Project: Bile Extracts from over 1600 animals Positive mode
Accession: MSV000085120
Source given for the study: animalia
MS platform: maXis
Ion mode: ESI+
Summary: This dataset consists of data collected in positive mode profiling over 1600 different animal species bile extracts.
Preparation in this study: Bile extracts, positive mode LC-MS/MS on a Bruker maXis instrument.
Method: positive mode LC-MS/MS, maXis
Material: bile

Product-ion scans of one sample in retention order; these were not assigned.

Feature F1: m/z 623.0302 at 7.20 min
ProductMz | Abund
540.009 | 100
623.030 | 97
477.987 | 52
558.018 | 37
393.967 | 28
455.984 | 27
475.994 | 25
289.943 | 19
413.979 | 15
415.968 | 15
541.010 | 12
331.951 | 11
539.905 | 9
457.982 | 9
559.023 | 8
329.958 | 7
351.965 | 7
373.966 | 7

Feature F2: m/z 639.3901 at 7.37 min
ProductMz | Abund
639.390 | 100
463.353 | 44
637.371 | 14
264.271 | 10
199.023 | 9
461.341 | 9
464.345 | 8
465.348 | 7
217.026 | 7
465.294 | 6
301.177 | 5
464.306 | 5
232.067 | 5
264.241 | 4
197.044 | 4
428.253 | 4
154.943 | 4
183.139 | 4

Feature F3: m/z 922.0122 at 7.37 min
ProductMz | Abund
922.004 | 100
184.075 | 20
375.238 | 8
301.142 | 8
179.066 | 7
164.923 | 7
267.270 | 6
234.948 | 6
305.264 | 5
644.003 | 5

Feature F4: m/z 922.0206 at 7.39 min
ProductMz | Abund
922.018 | 100
184.074 | 22
301.130 | 14
919.540 | 9
140.902 | 8
370.920 | 6
458.955 | 6
782.579 | 6
282.942 | 6
644.024 | 5
623.504 | 5
328.252 | 5
200.944 | 5

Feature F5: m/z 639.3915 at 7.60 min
ProductMz | Abund
639.386 | 100
463.353 | 73
464.347 | 18
463.294 | 13
481.360 | 8
199.019 | 7
465.346 | 7
264.274 | 5
311.285 | 4
464.289 | 4
161.032 | 4
466.354 | 4
637.416 | 4
134.995 | 4
504.382 | 3
505.371 | 3
309.274 | 3
283.230 | 3

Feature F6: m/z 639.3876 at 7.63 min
ProductMz | Abund
463.354 | 100
639.389 | 88
464.360 | 27
465.366 | 15
481.367 | 7
282.270 | 5
504.371 | 5
264.256 | 4
505.358 | 4
236.114 | 4
377.235 | 4
311.162 | 4
357.190 | 4
464.288 | 4
265.227 | 4
283.257 | 4
461.333 | 4
350.182 | 4

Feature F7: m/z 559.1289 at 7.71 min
ProductMz | Abund
559.130 | 100
216.922 | 2
227.042 | 2
203.055 | 2
376.072 | 2
226.049 | 2
225.038 | 2
341.164 | 2
302.066 | 1
287.014 | 1
226.951 | 1
150.032 | 1
223.064 | 1
359.040 | 1
184.074 | 1
241.070 | 1
380.308 | 1
217.126 | 1

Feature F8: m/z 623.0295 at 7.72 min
ProductMz | Abund
540.003 | 100
623.033 | 99
477.990 | 43
475.991 | 31
558.020 | 31
455.986 | 28
393.968 | 24
415.975 | 20
351.961 | 16
541.008 | 16
413.973 | 12
621.427 | 12
331.948 | 11
287.948 | 9
373.957 | 9
269.927 | 8
289.940 | 7
457.980 | 7

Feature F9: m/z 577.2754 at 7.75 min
ProductMz | Abund
577.278 | 100
521.216 | 18
447.146 | 12
203.067 | 12
373.192 | 9
184.071 | 6
245.081 | 6
355.179 | 5
521.162 | 5
522.207 | 4
448.155 | 3
374.198 | 3
199.003 | 2
521.064 | 2
185.057 | 2
478.327 | 2
190.044 | 2
574.057 | 2

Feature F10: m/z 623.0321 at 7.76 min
ProductMz | Abund
540.009 | 100
623.030 | 87
477.987 | 40
558.020 | 29
455.988 | 23
393.970 | 22
475.992 | 19
415.976 | 18
413.975 | 14
331.955 | 12
457.975 | 11
541.007 | 11
621.432 | 10
351.957 | 7
290.927 | 7
125.989 | 7
248.985 | 7
478.981 | 6

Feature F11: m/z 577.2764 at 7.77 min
ProductMz | Abund
577.281 | 100
203.071 | 28
521.180 | 16
447.138 | 11
355.189 | 10
521.219 | 8
245.081 | 8
204.072 | 7
575.379 | 6
184.080 | 6
341.228 | 6
221.044 | 5
135.118 | 5
301.146 | 5
224.885 | 5
200.933 | 5
373.154 | 5
522.208 | 5

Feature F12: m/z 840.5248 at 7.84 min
ProductMz | Abund
184.071 | 100
782.569 | 35
146.979 | 35
723.495 | 23
200.957 | 14
599.519 | 12
226.948 | 12
185.074 | 9
781.545 | 8
783.603 | 8
783.540 | 8
577.514 | 8
780.540 | 7
653.534 | 7
724.505 | 7
260.953 | 7
184.038 | 6
723.440 | 6

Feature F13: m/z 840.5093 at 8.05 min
ProductMz | Abund
184.073 | 100
782.552 | 29
146.977 | 27
783.560 | 18
724.489 | 14
723.451 | 13
782.478 | 13
577.512 | 12
185.080 | 10
723.493 | 10
158.965 | 9
781.550 | 9
599.499 | 8
651.522 | 8
185.062 | 8
783.491 | 8
226.956 | 8
599.467 | 7

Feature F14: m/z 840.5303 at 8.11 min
ProductMz | Abund
184.071 | 100
146.984 | 39
782.570 | 31
185.072 | 28
723.458 | 25
783.569 | 24
723.495 | 24
599.504 | 22
782.494 | 12
724.505 | 12
216.923 | 11
577.517 | 11
600.493 | 10
840.519 | 8
782.443 | 8
226.962 | 8
158.969 | 8
777.534 | 7

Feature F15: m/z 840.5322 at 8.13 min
ProductMz | Abund
184.071 | 100
146.980 | 48
782.580 | 26
723.495 | 22
783.567 | 18
599.506 | 14
226.952 | 12
724.507 | 12
600.476 | 11
577.524 | 10
578.543 | 9
599.464 | 8
837.658 | 7
654.591 | 6
526.338 | 6
104.111 | 5
778.517 | 5
577.496 | 5

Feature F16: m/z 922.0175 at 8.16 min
ProductMz | Abund
922.022 | 100
146.980 | 34
723.501 | 22
783.556 | 20
782.552 | 19
782.583 | 18
600.511 | 15
577.509 | 12
578.508 | 10
184.074 | 9
784.570 | 9
599.500 | 8
808.578 | 7
158.954 | 7
310.928 | 7
649.515 | 7
281.007 | 7
731.503 | 6

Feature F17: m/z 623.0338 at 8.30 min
ProductMz | Abund
540.006 | 100
623.037 | 72
558.020 | 50
477.987 | 45
475.993 | 26
413.979 | 25
455.987 | 23
331.956 | 22
393.972 | 20
415.970 | 16
541.005 | 12
457.974 | 11
395.964 | 10
351.955 | 9
352.948 | 9
353.956 | 9
216.924 | 8
620.456 | 8

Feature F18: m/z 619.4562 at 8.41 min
ProductMz | Abund
540.003 | 100
619.453 | 77
477.987 | 45
558.013 | 35
475.995 | 30
393.970 | 24
413.983 | 20
331.954 | 18
291.938 | 16
351.958 | 14
455.982 | 14
289.941 | 12
331.919 | 11
353.946 | 10
541.012 | 10
269.939 | 10
391.973 | 10
415.977 | 9

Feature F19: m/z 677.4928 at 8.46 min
ProductMz | Abund
677.496 | 100
200.951 | 9
216.923 | 3
184.067 | 3
336.931 | 2
155.069 | 1
171.061 | 1
190.924 | 1
675.536 | 1
465.231 | 1
128.953 | 1
335.124 | 1
402.302 | 1
623.038 | 1

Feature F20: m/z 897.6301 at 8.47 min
ProductMz | Abund
897.633 | 100
146.980 | 52
649.503 | 29
832.581 | 28
782.567 | 20
773.507 | 19
184.074 | 14
599.501 | 13
723.499 | 13
650.504 | 12
833.580 | 11
158.969 | 7
577.510 | 6
627.526 | 6
226.952 | 6
227.954 | 6
724.514 | 6
783.535 | 6

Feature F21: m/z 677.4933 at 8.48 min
ProductMz | Abund
677.495 | 100
200.954 | 6
199.089 | 2
184.069 | 2
226.957 | 1
404.904 | 1
127.032 | 1
336.909 | 1
226.928 | 1
215.093 | 1
414.251 | 1
472.905 | 1
425.132 | 1
675.501 | 1
259.115 | 1
338.084 | 1
256.818 | 1
200.855 | 1

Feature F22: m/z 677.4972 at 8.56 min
ProductMz | Abund
677.498 | 100
200.950 | 3
199.093 | 1
171.062 | 1
200.923 | 1
336.921 | 1
188.072 | 1
127.035 | 1
215.092 | 1
457.363 | 1
216.927 | 1
183.104 | 1
271.149 | 1
184.072 | 1
155.061 | 1
303.085 | 1

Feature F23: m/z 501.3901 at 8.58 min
ProductMz | Abund
501.391 | 100
158.963 | 11
226.950 | 10
184.884 | 8
375.251 | 7
175.035 | 5
249.107 | 4
276.120 | 4
232.075 | 4
499.401 | 4

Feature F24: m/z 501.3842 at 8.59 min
ProductMz | Abund
501.391 | 100
158.966 | 20
184.890 | 11
249.109 | 8
226.955 | 7
375.252 | 6
312.234 | 5
170.959 | 4
213.146 | 4
184.870 | 4
227.953 | 4
163.153 | 4
289.135 | 4
158.924 | 4

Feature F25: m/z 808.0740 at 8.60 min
ProductMz | Abund
184.073 | 100
146.981 | 6
185.077 | 3
749.500 | 3
625.520 | 3
750.516 | 2
626.521 | 1
603.536 | 1

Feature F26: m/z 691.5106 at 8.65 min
ProductMz | Abund
691.506 | 100
216.924 | 32
226.957 | 30
184.074 | 24
218.922 | 10
218.080 | 8
200.952 | 6
104.079 | 6
158.954 | 5
330.971 | 5
288.170 | 5
176.062 | 5

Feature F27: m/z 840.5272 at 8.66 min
ProductMz | Abund
184.071 | 100
146.981 | 56
782.571 | 44
226.950 | 23
723.495 | 20
599.496 | 18
783.566 | 14
577.511 | 10
724.503 | 9
216.923 | 9
599.436 | 8
653.536 | 7
654.601 | 7
723.414 | 6
200.942 | 6
773.498 | 6
782.342 | 6
597.483 | 6

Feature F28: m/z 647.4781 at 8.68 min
ProductMz | Abund
647.480 | 100
218.924 | 8
184.888 | 6
264.269 | 5
226.951 | 4
342.734 | 4
174.935 | 4
530.856 | 4

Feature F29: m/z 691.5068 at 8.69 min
ProductMz | Abund
691.512 | 100
184.076 | 15
216.917 | 13
226.947 | 11
200.949 | 6
185.058 | 5
199.100 | 4
401.043 | 4

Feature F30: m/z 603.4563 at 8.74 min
ProductMz | Abund
603.461 | 100
601.175 | 8
200.948 | 7
206.885 | 5
216.922 | 5
208.883 | 5
198.850 | 4
197.093 | 4
217.065 | 4
238.936 | 4

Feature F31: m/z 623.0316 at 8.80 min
ProductMz | Abund
540.003 | 100
623.024 | 81
477.985 | 38
475.997 | 36
455.977 | 32
558.019 | 26
413.975 | 22
415.974 | 20
393.949 | 18
226.952 | 17
216.921 | 16
620.121 | 14
158.961 | 14
331.958 | 13
541.012 | 13
621.112 | 10
351.965 | 10
274.931 | 8

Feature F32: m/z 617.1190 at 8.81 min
ProductMz | Abund
617.118 | 100
216.922 | 13
206.897 | 5
226.949 | 5
158.968 | 4
540.008 | 4
357.066 | 4
302.061 | 3
455.967 | 3
128.948 | 3
200.953 | 3
301.058 | 3
615.497 | 3
223.058 | 3
335.150 | 2
296.278 | 2
208.899 | 2
289.920 | 2

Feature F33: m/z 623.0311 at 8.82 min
ProductMz | Abund
540.005 | 100
623.035 | 90
477.986 | 44
558.019 | 37
620.109 | 29
393.967 | 26
226.951 | 21
621.099 | 19
541.020 | 18
331.951 | 18
621.124 | 17
216.924 | 17
455.995 | 16
475.988 | 15
415.981 | 15
413.978 | 15
351.970 | 14
158.964 | 13

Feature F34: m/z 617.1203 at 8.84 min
ProductMz | Abund
617.114 | 100
216.924 | 31
218.919 | 15
226.955 | 12
226.915 | 9
226.880 | 9
142.940 | 8
184.892 | 8
614.454 | 7
539.990 | 7
558.017 | 7
223.059 | 6
281.152 | 6
285.072 | 5
615.502 | 5
359.110 | 5
225.065 | 5
162.055 | 5

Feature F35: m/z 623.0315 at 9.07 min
ProductMz | Abund
540.011 | 100
623.033 | 72
226.951 | 38
558.017 | 31
393.969 | 25
216.920 | 24
477.981 | 23
455.988 | 20
541.013 | 18
331.958 | 17
557.981 | 17
476.007 | 14
289.946 | 12
413.974 | 12
158.951 | 11
415.973 | 11
218.920 | 11
287.941 | 10

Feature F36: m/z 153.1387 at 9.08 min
ProductMz | Abund
153.136 | 100
96.080 | 14
111.093 | 12
125.109 | 5
138.118 | 3
111.076 | 3
136.082 | 2
123.094 | 2

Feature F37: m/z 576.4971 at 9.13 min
ProductMz | Abund
576.495 | 100
176.064 | 9
248.885 | 9
218.920 | 8
226.943 | 7
573.462 | 7
200.949 | 7
175.038 | 7
158.967 | 6
107.972 | 5
321.119 | 5
135.001 | 5
329.193 | 5
289.916 | 5
491.067 | 4

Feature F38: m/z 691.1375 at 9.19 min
ProductMz | Abund
691.136 | 100
226.951 | 7
216.920 | 4
158.964 | 2
299.060 | 2
352.898 | 2
300.064 | 1
357.057 | 1
225.039 | 1
223.065 | 1
281.050 | 1
218.918 | 1
200.953 | 1
301.059 | 1
355.070 | 1
227.028 | 1
223.035 | 1
226.049 | 1

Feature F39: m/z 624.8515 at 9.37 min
ProductMz | Abund
622.028 | 100
216.924 | 23
226.947 | 23
623.032 | 23
539.992 | 12
158.963 | 11
477.984 | 9
622.984 | 9
393.975 | 7
621.916 | 7
475.989 | 7
218.920 | 6
455.986 | 6
621.866 | 6
557.995 | 6
284.899 | 4
413.982 | 3
297.276 | 3

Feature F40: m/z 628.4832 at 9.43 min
ProductMz | Abund
560.499 | 100
561.501 | 39
562.507 | 11
158.963 | 9
226.949 | 8
628.476 | 4
218.922 | 4
299.133 | 4
216.927 | 4
569.390 | 3
569.325 | 3
625.497 | 3
206.894 | 3
570.394 | 2
560.304 | 2
302.240 | 2
218.888 | 2
272.952 | 2

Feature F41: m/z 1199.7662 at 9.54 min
ProductMz | Abund
1199.784 | 100
226.954 | 13
782.571 | 6
1197.691 | 5
294.938 | 5
362.926 | 4
603.028 | 4
809.567 | 4
1012.724 | 4
729.274 | 4
294.886 | 4
498.853 | 4
656.834 | 4
701.043 | 4
808.549 | 4
548.970 | 4
400.829 | 4
516.741 | 4

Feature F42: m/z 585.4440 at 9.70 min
ProductMz | Abund
585.448 | 100
226.953 | 10
200.958 | 8
158.964 | 8
529.395 | 6
107.969 | 6
216.914 | 6
333.171 | 4
256.914 | 4
192.968 | 4
208.892 | 4
382.930 | 4

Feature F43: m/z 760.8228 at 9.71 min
ProductMz | Abund
226.948 | 100
184.072 | 81
216.919 | 36
158.961 | 21
218.915 | 13
352.894 | 13
294.933 | 10
362.923 | 9
185.070 | 8
354.892 | 8
227.944 | 7
200.943 | 7
284.903 | 7
420.862 | 6
422.875 | 5
134.998 | 5
342.888 | 5
216.880 | 4

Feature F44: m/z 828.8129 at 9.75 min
ProductMz | Abund
226.951 | 100
216.920 | 46
352.891 | 20
218.917 | 14
158.964 | 12
420.879 | 12
362.930 | 9
294.942 | 8
422.877 | 8
284.923 | 8
227.949 | 7
294.918 | 6
430.909 | 6
200.943 | 6
556.868 | 6
649.523 | 6
354.901 | 5
490.862 | 5

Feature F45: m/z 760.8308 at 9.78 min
ProductMz | Abund
226.949 | 100
184.073 | 62
216.923 | 48
158.963 | 31
352.899 | 23
218.917 | 16
294.931 | 11
200.950 | 11
362.917 | 7
420.878 | 6
185.078 | 6
354.879 | 6
226.904 | 6
420.843 | 4
243.937 | 4
268.844 | 4
208.878 | 4
421.895 | 3

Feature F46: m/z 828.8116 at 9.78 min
ProductMz | Abund
226.952 | 100
216.922 | 61
158.963 | 30
420.874 | 19
352.894 | 16
218.919 | 15
362.934 | 12
422.886 | 10
354.903 | 9
146.980 | 8
294.934 | 7
430.914 | 7
200.949 | 7
352.847 | 6
294.905 | 5
217.931 | 5
220.919 | 5
280.957 | 5

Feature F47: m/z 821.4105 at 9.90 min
ProductMz | Abund
685.435 | 100
686.441 | 38
226.953 | 31
216.922 | 20
687.442 | 12
157.083 | 7
352.902 | 7
158.967 | 6
218.918 | 5
412.846 | 5
200.948 | 5
420.880 | 5
282.267 | 5
688.450 | 4
422.877 | 4
217.918 | 4
638.582 | 4
362.913 | 3

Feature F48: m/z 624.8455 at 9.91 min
ProductMz | Abund
622.029 | 100
226.951 | 51
158.962 | 39
216.923 | 38
623.026 | 18
540.005 | 12
218.920 | 9
558.012 | 8
621.873 | 6
269.933 | 5
539.926 | 5
477.981 | 5
200.954 | 5
622.908 | 4
227.949 | 4
204.967 | 3
226.875 | 3
455.946 | 3

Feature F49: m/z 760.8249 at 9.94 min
ProductMz | Abund
226.950 | 100
184.069 | 48
216.920 | 46
158.963 | 25
218.925 | 17
352.891 | 14
200.953 | 7
284.902 | 6
176.039 | 5
206.890 | 5
227.946 | 5
226.868 | 5
148.924 | 5
286.910 | 5
270.965 | 4
184.033 | 4
691.510 | 4
294.935 | 4

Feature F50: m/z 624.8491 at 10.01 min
ProductMz | Abund
622.035 | 100
226.953 | 59
216.924 | 55
158.966 | 29
623.033 | 18
218.919 | 16
539.993 | 16
200.956 | 8
227.957 | 7
477.961 | 5
352.896 | 5
621.826 | 5
475.984 | 5
176.051 | 4
290.908 | 4
226.890 | 4
200.911 | 3
393.958 | 3

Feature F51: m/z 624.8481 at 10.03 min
ProductMz | Abund
622.032 | 100
226.952 | 94
216.922 | 67
158.962 | 31
218.918 | 25
623.037 | 17
540.010 | 16
539.979 | 14
158.941 | 11
477.953 | 7
456.000 | 7
621.891 | 7
393.979 | 6
475.979 | 6
477.979 | 6
558.023 | 6
227.954 | 5
413.964 | 5

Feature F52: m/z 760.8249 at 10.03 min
ProductMz | Abund
226.950 | 100
216.921 | 57
158.964 | 41
184.073 | 38
352.897 | 21
218.922 | 17
420.887 | 14
362.926 | 13
200.958 | 11
270.971 | 10
294.916 | 8
217.928 | 7
430.914 | 7
284.912 | 6
185.076 | 6
363.919 | 5
365.012 | 5
236.899 | 4

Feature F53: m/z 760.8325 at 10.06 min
ProductMz | Abund
226.951 | 100
216.919 | 43
184.073 | 27
158.965 | 17
352.900 | 14
294.938 | 9
218.923 | 7
200.950 | 6
362.929 | 6
284.906 | 6
352.856 | 5
134.999 | 5
420.906 | 4
226.895 | 4
691.515 | 4
185.081 | 4
354.883 | 4
420.871 | 4

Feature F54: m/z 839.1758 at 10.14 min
ProductMz | Abund
226.950 | 100
839.169 | 31
362.923 | 23
158.964 | 17
430.910 | 13
294.941 | 11
498.905 | 4
216.915 | 4
301.052 | 3
227.954 | 3
633.539 | 3
158.938 | 3
226.880 | 3
243.941 | 2
364.902 | 2
286.013 | 2
723.484 | 2
146.096 | 2

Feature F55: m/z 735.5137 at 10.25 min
ProductMz | Abund
667.525 | 100
668.525 | 42
669.537 | 11
226.951 | 5
270.981 | 4
200.945 | 3
184.074 | 3
669.434 | 3
667.307 | 2
135.004 | 2
158.969 | 2
162.054 | 2
667.275 | 2
670.532 | 2
329.250 | 2
668.389 | 2
132.973 | 2
272.958 | 2

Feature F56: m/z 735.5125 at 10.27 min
ProductMz | Abund
667.521 | 100
668.527 | 62
226.950 | 21
667.425 | 9
669.552 | 7
669.519 | 6
134.999 | 6
667.368 | 5
327.231 | 5
184.069 | 4
673.497 | 4
260.949 | 4
668.388 | 4
691.497 | 4
158.958 | 4
349.216 | 4
270.975 | 3
362.916 | 3

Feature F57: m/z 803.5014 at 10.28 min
ProductMz | Abund
667.521 | 100
668.513 | 38
226.948 | 32
158.965 | 22
270.974 | 15
200.949 | 13
216.918 | 9
420.883 | 9
430.904 | 8
669.551 | 8
135.006 | 7
394.890 | 7
464.909 | 7
669.498 | 6
250.915 | 6
264.275 | 6
140.988 | 6
378.906 | 6

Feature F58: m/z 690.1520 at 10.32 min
ProductMz | Abund
690.153 | 100
226.950 | 22
216.920 | 18
361.018 | 16
362.022 | 12
167.052 | 11
241.089 | 10
158.962 | 9
431.077 | 9
225.044 | 8
357.070 | 8
359.028 | 8
363.026 | 7
360.019 | 7
430.086 | 7
240.094 | 6
299.065 | 6
358.059 | 6

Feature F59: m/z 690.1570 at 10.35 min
ProductMz | Abund
690.154 | 100
226.953 | 94
216.925 | 63
158.960 | 25
167.054 | 18
361.014 | 16
241.071 | 13
352.893 | 13
686.447 | 13
239.092 | 11
420.877 | 11
225.047 | 11
168.053 | 10
240.101 | 10
270.978 | 10
284.994 | 10
359.025 | 10
280.976 | 9

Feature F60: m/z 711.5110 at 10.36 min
ProductMz | Abund
643.525 | 100
644.529 | 38
226.947 | 21
645.528 | 19
158.970 | 7
327.221 | 7
175.037 | 6
312.015 | 5
645.475 | 4
205.104 | 4
216.926 | 4
148.942 | 4
175.936 | 4
362.164 | 4
441.051 | 4
510.878 | 4

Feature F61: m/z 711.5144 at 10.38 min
ProductMz | Abund
643.523 | 100
644.529 | 53
226.950 | 15
644.437 | 11
327.227 | 10
200.954 | 7
645.538 | 7
645.511 | 6
243.944 | 5
646.520 | 4
643.391 | 4
137.019 | 4
644.356 | 4
176.066 | 3
294.929 | 3
644.299 | 3

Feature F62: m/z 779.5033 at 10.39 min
ProductMz | Abund
643.522 | 100
644.528 | 42
226.950 | 36
158.963 | 21
200.950 | 20
218.916 | 9
599.494 | 8
645.539 | 8
643.385 | 8
723.495 | 8
226.893 | 8
645.448 | 7
216.921 | 7
646.517 | 7
135.058 | 7
164.992 | 6
232.907 | 6
158.995 | 6

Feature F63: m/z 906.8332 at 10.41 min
ProductMz | Abund
226.951 | 100
362.924 | 31
430.915 | 24
294.941 | 13
498.897 | 10
158.967 | 10
216.924 | 9
218.923 | 7
227.948 | 5
643.531 | 4
634.876 | 4
836.645 | 3
566.881 | 3
836.573 | 3
200.937 | 3
837.692 | 3
432.884 | 3
216.897 | 3

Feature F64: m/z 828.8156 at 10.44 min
ProductMz | Abund
226.949 | 100
216.920 | 37
420.875 | 19
352.892 | 18
158.960 | 16
294.943 | 16
354.887 | 13
362.927 | 12
270.971 | 12
218.919 | 10
217.917 | 9
226.887 | 9
430.915 | 9
271.955 | 8
825.649 | 8
296.989 | 7
341.298 | 6
418.997 | 6

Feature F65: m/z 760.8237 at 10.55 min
ProductMz | Abund
226.951 | 100
216.921 | 29
158.962 | 25
184.072 | 25
218.920 | 25
352.901 | 18
294.937 | 13
217.071 | 6
200.944 | 6
362.917 | 5
422.902 | 5
430.893 | 5
158.905 | 5
186.994 | 5
693.538 | 5
299.117 | 5
350.948 | 5
284.907 | 4

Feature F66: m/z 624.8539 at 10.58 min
ProductMz | Abund
622.029 | 100
216.922 | 54
226.950 | 52
158.962 | 43
540.004 | 17
623.034 | 15
558.024 | 13
622.988 | 11
217.079 | 10
218.917 | 10
477.997 | 8
415.964 | 8
475.996 | 8
264.280 | 8
455.984 | 8
200.947 | 7
162.043 | 7
413.975 | 6

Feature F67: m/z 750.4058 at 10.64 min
ProductMz | Abund
709.380 | 100
711.376 | 58
710.385 | 45
712.381 | 19
226.952 | 7
709.207 | 5
616.538 | 3
694.352 | 3
216.924 | 3
693.328 | 3
713.392 | 2
617.556 | 2
693.298 | 2
158.963 | 2
270.978 | 2
218.919 | 2
678.590 | 2
710.228 | 2

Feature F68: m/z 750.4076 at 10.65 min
ProductMz | Abund
709.379 | 100
711.378 | 51
710.383 | 42
712.386 | 15
226.954 | 7
709.232 | 5
216.921 | 4
616.566 | 4
713.376 | 3
711.203 | 3
695.359 | 3
270.970 | 3
693.355 | 3
710.225 | 3
617.568 | 1
420.882 | 1
711.096 | 1
200.956 | 1

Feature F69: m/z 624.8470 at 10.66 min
ProductMz | Abund
622.034 | 100
216.925 | 59
226.949 | 51
158.964 | 22
623.032 | 22
218.918 | 18
539.997 | 18
175.036 | 11
200.949 | 10
158.936 | 7
478.971 | 7
270.971 | 7
216.878 | 6
623.317 | 6
475.994 | 6
477.983 | 6
540.984 | 6
413.978 | 6

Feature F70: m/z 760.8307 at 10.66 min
ProductMz | Abund
226.951 | 100
216.925 | 53
352.899 | 26
184.075 | 25
158.967 | 17
695.564 | 16
218.916 | 16
294.939 | 12
696.562 | 9
185.070 | 8
200.958 | 8
284.911 | 8
135.004 | 7
162.057 | 6
420.887 | 6
420.857 | 6
270.969 | 6
158.941 | 5

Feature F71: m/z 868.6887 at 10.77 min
ProductMz | Abund
868.684 | 100
226.954 | 71
362.914 | 16
158.962 | 15
200.955 | 14
270.979 | 9
420.864 | 7
336.906 | 6
265.960 | 6
325.949 | 6
328.107 | 6
134.987 | 6
191.022 | 6
216.902 | 6
311.022 | 6
376.950 | 6
460.928 | 6
462.894 | 6

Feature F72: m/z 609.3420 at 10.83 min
ProductMz | Abund
200.952 | 100
135.002 | 59
609.338 | 38
283.263 | 35
226.953 | 23
270.968 | 18
200.919 | 10
134.021 | 9
607.525 | 9
202.950 | 8
255.234 | 7
203.056 | 7
132.982 | 7
336.939 | 7
158.956 | 6
203.008 | 6
471.238 | 6
202.982 | 6

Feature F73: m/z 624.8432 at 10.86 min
ProductMz | Abund
622.028 | 100
226.948 | 58
216.923 | 42
158.965 | 28
623.034 | 25
218.922 | 20
540.007 | 20
558.016 | 17
455.988 | 11
125.990 | 9
477.984 | 9
200.943 | 9
216.857 | 8
217.079 | 7
294.933 | 6
539.947 | 6
413.980 | 6
349.979 | 6

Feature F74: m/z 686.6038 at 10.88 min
ProductMz | Abund
686.598 | 100
226.948 | 21
226.927 | 17
619.488 | 14
359.008 | 12
176.062 | 11
158.963 | 11
619.531 | 8
128.959 | 8
620.537 | 7
218.881 | 7
301.016 | 7
683.644 | 6
276.911 | 6
217.079 | 5
403.254 | 5
